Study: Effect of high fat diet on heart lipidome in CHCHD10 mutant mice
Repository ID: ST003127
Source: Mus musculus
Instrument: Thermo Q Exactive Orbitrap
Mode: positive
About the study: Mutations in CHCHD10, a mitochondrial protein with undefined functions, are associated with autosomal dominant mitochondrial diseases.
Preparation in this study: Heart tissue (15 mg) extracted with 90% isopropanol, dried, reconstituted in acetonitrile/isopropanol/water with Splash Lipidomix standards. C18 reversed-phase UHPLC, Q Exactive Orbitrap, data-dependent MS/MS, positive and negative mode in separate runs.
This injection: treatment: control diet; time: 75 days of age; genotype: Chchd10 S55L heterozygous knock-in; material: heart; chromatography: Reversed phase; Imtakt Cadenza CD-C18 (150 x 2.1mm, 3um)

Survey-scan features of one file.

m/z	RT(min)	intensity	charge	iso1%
281.1964	0.11	9.6e6	1	15
588.1090	1.83	1.9e7	1	18
348.0694	1.85	8.0e7	1	11
357.2486	1.85	1.3e7	1	19
258.1094	1.87	5.4e7	1	9
357.2123	1.87	9.0e6	1	18
280.0913	1.88	8.8e6	1	7
296.0652	1.90	4.4e7	1	9
370.0514	1.90	6.5e6	1	12
386.0252	1.92	7.1e6	1	11
263.1456	2.00	1.9e7	1	8
307.0432	2.00	1.2e7	1	10
268.1033	2.04	2.2e7	1	11
386.2892	3.21	7.7e6	1	22
376.2584	3.29	1.8e8	1	23
477.3787	3.29	1.2e8	1	30
393.2847	3.29	1.1e8	1	23
463.3630	3.29	3.5e7	1	30
436.3158	3.29	2.1e7	1	26
388.3049	3.63	1.1e7	1	23
370.2946	3.90	7.2e6	1	23
414.3206	4.06	1.5e7	1	26
440.3362	4.35	1.0e7	1	28
372.3101	4.70	2.2e7	1	23
416.3360	4.94	3.8e7	1	25
568.3386	5.00	3.4e7	1	34
398.3255	5.04	2.0e7	1	25
448.3407	5.20	1.4e7	1	30
544.3384	5.22	5.8e7	1	31
526.2915	5.22	1.1e7	1	30
442.3514	5.28	9.7e7	1	28
424.3408	5.32	1.3e7	1	28
520.3386	5.36	1.6e8	1	29
542.3203	5.36	1.1e7	1	32
468.3674	5.50	1.0e7	1	29
520.3388	5.56	9.7e7	1	29
542.3205	5.56	6.6e6	1	31
398.3255	5.64	1.4e7	1	26
546.3544	5.68	1.2e7	1	33
570.3543	5.70	6.9e6	1	36
424.3411	5.80	3.5e7	1	27
400.3413	5.86	8.4e7	1	25
496.3387	5.94	3.9e7	1	27
426.3567	6.02	1.6e8	1	28
444.3672	6.08	3.0e7	1	28
522.3542	6.12	1.4e8	1	29
544.3362	6.12	1.2e7	1	31
1017.6847	6.15	7.3e6	1	56
496.3387	6.17	7.9e8	1	27
518.3205	6.17	5.9e7	1	25
991.6693	6.17	3.1e7	1	52
534.2942	6.17	1.8e7	1	23
1013.6512	6.17	1.1e7	1	68
452.3722	6.21	3.0e7	1	33
470.3829	6.21	2.9e7	1	30
529.3981	6.29	4.8e8	1	29
551.3798	6.29	3.7e7	1	31
528.3921	6.29	3.0e7	-	-
1057.7882	6.29	9.7e6	1	56
522.3547	6.31	1.5e8	1	29
567.3536	6.31	1.2e7	1	28
544.3359	6.33	1.4e7	1	30
454.2917	6.39	1.8e7	1	23
487.3515	6.50	6.6e7	1	25
509.3334	6.50	1.1e7	1	28
336.3252	6.52	9.1e6	1	22
480.3080	6.54	1.1e7	1	26
480.3441	6.58	1.4e7	1	25
583.3232	6.60	7.1e6	1	32
654.3305	6.68	5.4e7	1	36
637.3041	6.68	4.5e7	1	37
682.3620	6.68	1.5e7	1	39
738.4241	6.68	8.1e6	1	46
659.2855	6.68	6.5e6	1	35
352.3202	6.70	2.0e7	1	23
623.3481	6.76	1.2e7	1	35
510.3548	6.78	1.0e7	1	27
452.3726	6.78	7.1e6	1	30
428.3730	7.00	7.1e7	1	29
454.3885	7.08	7.8e7	1	31
298.3463	7.12	7.5e6	1	23
524.3707	7.16	2.2e7	1	30
284.3307	7.18	8.1e6	1	21
524.3703	7.46	9.8e8	1	30
546.3517	7.46	7.5e7	1	29
1047.7323	7.46	4.6e7	1	60
1069.7142	7.46	1.9e7	1	61
562.3255	7.48	2.1e7	1	27
550.3855	7.54	7.2e6	1	33
314.3411	7.74	1.3e7	1	20
482.3237	7.78	3.9e7	1	26
504.3054	7.78	8.1e6	1	27
885.3665	8.35	1.3e7	1	59
902.3932	8.35	1.1e7	1	58
456.4043	8.47	1.1e7	1	30
482.4200	8.47	9.9e6	1	32
338.3409	12.44	1.8e8	1	24
675.6747	12.44	9.4e7	1	48
321.3145	12.44	7.7e6	1	27
878.5677	13.03	1.2e7	1	57
778.5365	13.50	1.0e7	1	49
854.5671	13.64	3.4e7	1	56
804.5517	13.72	3.3e7	1	52
808.5102	14.12	6.6e6	1	50
701.5568	14.14	2.8e7	1	47
754.5357	14.14	1.4e7	1	49
852.5478	14.19	7.0e7	1	56
830.5669	14.21	1.4e9	1	53
868.5223	14.21	1.8e7	1	53
834.5250	14.21	7.1e6	1	60
876.5567	14.35	1.9e7	1	52
599.5018	14.35	1.6e7	1	40
881.5122	14.35	9.3e6	1	54
859.5298	14.35	8.5e6	1	60
780.5515	14.37	6.3e7	1	49
782.5613	14.44	1.1e7	1	32
902.5726	14.50	2.3e7	1	52
625.5174	14.50	1.7e7	1	44
907.5279	14.50	1.2e7	1	53
885.5463	14.50	8.8e6	1	57
804.5515	14.52	1.8e7	1	49
762.5050	14.52	1.8e7	1	49
730.5363	14.56	5.5e7	1	45
792.5519	14.76	1.3e7	1	47
856.5823	14.80	2.5e7	1	59
756.5518	14.82	1.8e8	1	47
778.5340	14.82	1.0e7	1	42
806.5674	14.87	8.1e8	1	51
828.5485	14.87	4.5e7	1	53
844.5228	14.87	1.1e7	1	55
878.5721	14.89	8.0e6	1	47
601.5177	14.89	7.0e6	1	41
832.5819	15.01	5.4e7	1	54
780.5521	15.03	7.8e7	1	49
788.5206	15.05	8.1e7	1	49
810.5006	15.07	1.5e7	1	52
689.5576	15.11	2.4e7	1	44
738.5054	15.22	1.2e7	1	45
804.5486	15.32	5.9e7	1	49
782.5678	15.34	1.4e9	1	49
570.5461	15.34	1.7e7	1	39
820.5224	15.34	1.4e7	1	46
847.6017	15.34	9.1e6	1	44
814.5724	15.34	6.9e6	-	-
768.5530	15.42	1.1e7	1	51
575.5024	15.48	1.5e7	1	42
764.5427	15.48	1.1e7	1	43
719.5684	15.53	1.2e7	1	46
531.4070	15.55	1.5e7	1	31
794.5668	15.65	6.9e6	1	52
714.5057	15.69	6.8e6	1	46
764.5206	15.73	2.8e7	1	50
755.5550	15.73	2.6e7	-	-
858.5985	15.75	2.7e7	1	55
854.5644	15.83	1.5e7	1	55
744.5522	15.84	2.0e7	1	46
828.5491	15.92	5.6e7	1	51
844.5240	15.92	1.2e7	1	53
806.6312	15.94	2.1e7	-	-
806.6467	15.96	2.3e7	1	49
806.5681	16.00	4.3e9	1	52
742.5607	16.02	7.9e6	1	36
570.5463	16.06	3.1e7	1	37
759.5870	16.06	1.7e7	1	43
770.5676	16.06	1.3e7	1	48
651.5337	16.11	1.2e7	1	55
832.5828	16.13	6.1e8	1	55
928.5894	16.13	2.0e7	1	49
911.5610	16.13	7.1e6	1	43
740.5211	16.15	3.9e7	1	45
854.5644	16.19	1.6e7	1	52
772.5264	16.23	3.6e7	1	47
725.5553	16.33	3.8e7	1	45
706.5367	16.35	1.3e8	1	44
703.5741	16.40	1.1e9	1	45
858.5986	16.42	2.7e7	1	52
836.5418	16.46	4.7e8	1	51
858.5247	16.46	1.8e7	1	52
651.5340	16.48	9.4e6	1	44
732.5526	16.50	3.4e8	1	47
738.6456	16.50	2.3e8	1	46
737.6397	16.50	1.1e7	-	-
804.5498	16.56	2.2e7	1	47
782.4714	16.56	9.7e6	1	53
782.5683	16.59	4.2e9	1	49
909.5442	16.65	1.1e7	-	-
904.5890	16.67	4.2e8	1	54
627.5337	16.67	3.6e8	1	44
887.5627	16.67	1.8e8	1	51
729.5894	16.69	1.2e8	1	47
808.5831	16.71	1.5e9	1	52
630.5432	16.71	6.9e6	-	-
820.5828	16.73	1.1e7	1	49
623.5030	16.75	1.2e7	1	50
764.5214	16.77	9.1e8	1	48
834.5986	16.79	6.5e7	1	54
786.5022	16.79	7.4e6	1	54
748.5263	16.82	9.3e6	-	-
812.5164	16.84	7.7e6	1	45
790.5367	16.86	7.0e8	1	51
649.5182	16.86	8.4e6	1	48
790.5722	16.90	5.6e8	1	51
758.6400	16.92	3.2e7	1	42
758.6256	16.92	2.5e7	-	-
780.5507	16.92	1.9e7	1	50
758.6606	16.92	1.1e7	-	-
758.5684	16.96	5.3e9	1	47
880.5895	17.00	4.5e7	1	51
812.5419	17.01	7.6e7	1	47
863.5630	17.01	2.6e7	1	46
784.6439	17.01	1.3e7	-	-
577.5181	17.03	1.1e8	1	44
603.5338	17.03	5.4e7	1	46
749.5328	17.03	2.3e7	1	53
766.5578	17.05	6.1e7	1	45
784.5833	17.07	3.2e9	1	50
816.5875	17.07	6.7e7	1	53
820.5826	17.07	6.1e7	1	46
838.5560	17.11	1.6e7	1	56
785.5272	17.11	9.0e6	-	-
816.5521	17.11	8.5e6	1	49
705.5894	17.23	9.2e7	1	41
796.5814	17.23	1.5e7	1	57
690.5064	17.24	8.1e6	1	45
599.5034	17.26	7.2e6	1	52
792.5886	17.28	5.4e8	1	53
740.5217	17.28	3.9e8	1	47
762.5036	17.28	9.0e6	1	58
788.5437	17.30	4.1e7	1	45
860.6152	17.32	1.3e7	1	58
808.5834	17.34	9.8e8	1	52
818.6037	17.34	1.3e8	1	53
720.5529	17.34	3.1e7	1	42
766.5374	17.38	4.9e8	1	48
625.5187	17.38	8.5e6	1	43
930.6053	17.40	6.9e6	1	50
753.6124	17.42	3.9e8	1	44
834.5988	17.42	1.4e8	1	54
752.6060	17.42	2.7e7	-	-
906.6049	17.44	7.8e7	1	51
629.5493	17.44	7.3e7	1	45
717.5894	17.44	4.7e7	1	41
889.5785	17.44	3.7e7	1	50
792.5533	17.45	1.9e7	1	44
766.5729	17.49	5.0e8	1	50
810.5965	17.49	3.0e8	1	50
746.5685	17.49	5.8e7	1	45
804.5880	17.55	7.7e6	1	49
796.5830	17.57	2.1e8	1	50
822.5985	17.59	2.6e7	1	54
738.5040	17.59	6.8e6	1	36
716.5215	17.61	3.2e8	1	45
692.5583	17.61	8.1e6	1	42
575.5032	17.63	8.2e6	1	40
770.5084	17.65	1.4e7	1	49
748.5267	17.67	1.1e9	1	48
743.6049	17.67	1.6e7	1	48
607.5079	17.67	8.2e6	1	41
778.5361	17.68	3.8e7	1	53
742.5378	17.70	2.8e8	1	45
838.5576	17.70	6.5e7	1	51
774.5420	17.76	6.4e8	1	50
814.5578	17.76	2.1e7	1	48
718.5732	17.76	1.1e7	1	40
768.5891	17.80	2.5e8	1	47
796.5260	17.80	1.1e7	1	64
794.6042	17.82	2.0e8	1	50
742.5736	17.82	1.6e8	1	47
804.5880	17.82	1.1e7	1	55
772.5840	17.84	2.9e8	1	48
798.5994	17.84	3.6e7	1	50
820.6208	17.84	9.9e6	1	70
810.5996	17.88	2.8e8	1	51
932.6225	17.88	1.1e7	1	67
860.6145	17.90	3.8e7	1	54
655.5656	17.90	9.7e6	1	42
856.5809	17.91	2.9e7	1	54
834.5996	17.93	5.5e9	1	54
629.5493	17.95	5.1e7	1	44
889.5790	17.95	2.7e7	1	48
766.5371	17.97	1.6e8	1	48
906.6049	17.97	4.8e7	1	58
692.5227	18.01	8.7e6	1	45
711.5654	18.03	7.4e7	1	42
777.5612	18.03	2.3e7	1	26
550.6276	18.03	7.3e6	-	-
792.5528	18.05	1.3e8	1	50
792.5888	18.11	1.5e8	1	51
744.5888	18.11	7.1e7	1	46
768.5488	18.11	2.9e7	1	44
770.6038	18.12	3.4e7	1	45
818.6042	18.12	1.3e7	1	62
754.5369	18.14	2.8e7	1	46
746.5089	18.14	7.7e6	1	52
724.5271	18.16	2.9e8	1	45
756.5497	18.16	1.6e7	1	47
822.5988	18.16	1.5e7	1	54
734.5687	18.20	2.0e9	1	46
840.5733	18.20	3.3e7	1	59
750.5424	18.22	2.1e8	1	45
799.6018	18.24	1.1e7	1	34
782.5659	18.26	2.0e7	1	48
760.5841	18.28	4.5e9	1	48
731.6054	18.28	3.3e8	1	45
605.5497	18.28	2.2e7	1	45
865.5785	18.28	9.9e6	1	57
531.5472	18.30	3.7e7	1	34
882.6059	18.30	1.2e7	1	71
513.5367	18.32	6.2e7	1	35
821.6229	18.34	6.6e6	-	-
811.5391	18.35	1.2e7	-	-
810.5994	18.39	5.2e9	1	52
832.5804	18.39	1.9e7	1	45
794.6035	18.41	3.0e7	1	52
820.6189	18.41	1.1e7	-	-
836.6142	18.43	3.8e8	1	55
730.5377	18.43	1.2e7	1	45
818.5674	18.47	1.8e7	1	67
768.5527	18.49	2.4e7	1	47
762.5425	18.49	1.6e7	1	50
792.5526	18.51	2.6e9	1	49
757.6209	18.51	2.0e8	1	49
700.5265	18.51	4.0e7	1	44
752.5580	18.51	2.3e7	1	52
778.5728	18.51	8.5e6	1	50
651.5341	18.53	3.5e7	1	53
814.5338	18.53	1.8e7	1	49
792.4911	18.54	7.9e6	-	-
726.5427	18.56	3.5e7	1	36
790.5582	18.56	3.0e7	1	50
818.6043	18.60	2.4e7	1	56
605.5491	18.64	8.3e6	1	47
786.5998	18.66	7.9e9	1	49
786.5404	18.70	3.2e7	1	55
848.6153	18.74	3.1e7	1	55
750.5424	18.76	1.3e8	1	49
808.5800	18.76	3.6e7	1	44
780.5508	18.76	7.4e6	1	50
798.5964	18.76	7.2e6	1	46
692.5212	18.77	8.1e6	1	55
776.5580	18.81	3.7e7	1	53
824.6149	18.81	1.8e7	1	53
682.5391	18.83	1.0e7	1	48
718.5373	18.85	1.6e8	1	45
862.6303	18.85	1.4e8	1	57
796.6195	18.89	5.9e7	1	50
820.6199	18.89	4.1e7	1	53
790.5313	18.89	1.6e7	1	60
768.5530	18.91	2.4e9	1	48
627.5338	18.91	4.2e7	1	47
836.6146	18.93	1.3e9	1	54
733.6209	18.93	2.1e7	1	51
794.5679	18.95	9.7e7	1	51
748.5840	18.97	2.4e7	1	44
812.6149	19.00	2.1e9	1	52
718.5735	19.00	5.7e7	1	47
774.5994	19.06	2.1e8	1	48
744.5886	19.06	1.6e8	1	44
794.6047	19.06	4.0e7	1	55
824.6144	19.08	1.0e8	1	52
745.6201	19.08	8.5e7	1	44
744.5535	19.16	1.2e9	1	46
603.5348	19.16	2.9e7	1	39
766.5348	19.16	1.6e7	1	43
520.5085	19.18	1.6e7	1	40
802.5736	19.18	1.3e7	1	54
538.5191	19.18	9.8e6	1	36
776.5578	19.21	7.0e8	1	51
720.5893	19.21	1.5e8	1	42
806.5680	19.21	2.6e7	1	53
582.5086	19.21	9.1e6	1	40
746.6045	19.23	2.5e8	1	46
752.5575	19.23	1.1e8	1	47
771.6367	19.23	9.1e7	1	46
658.5396	19.23	2.0e7	1	49
798.5392	19.25	1.2e7	1	55
782.5678	19.25	8.8e6	-	-
796.6198	19.29	5.7e7	1	48
822.6353	19.31	1.2e7	1	59
800.6150	19.33	2.6e8	1	49
610.1835	19.33	2.7e7	1	57
608.5244	19.33	2.0e7	1	44
770.6048	19.33	1.4e7	-	-
838.6305	19.35	7.1e8	1	54
820.5838	19.35	1.2e7	1	50
860.6125	19.35	8.5e6	1	61
546.5242	19.35	6.9e6	1	37
862.6303	19.37	7.2e7	1	54
812.6147	19.39	5.0e8	1	51
794.5686	19.41	7.6e8	1	52
816.5501	19.41	1.8e7	1	51
653.5496	19.41	1.1e7	1	51
779.5773	19.44	3.1e7	1	44
755.5772	19.44	1.3e7	1	25
770.5687	19.46	1.5e8	1	46
864.6434	19.46	2.4e7	1	49
732.5527	19.52	7.5e6	1	46
634.5398	19.54	1.0e8	1	41
782.5685	19.54	2.2e7	1	48
772.6206	19.54	2.1e7	1	51
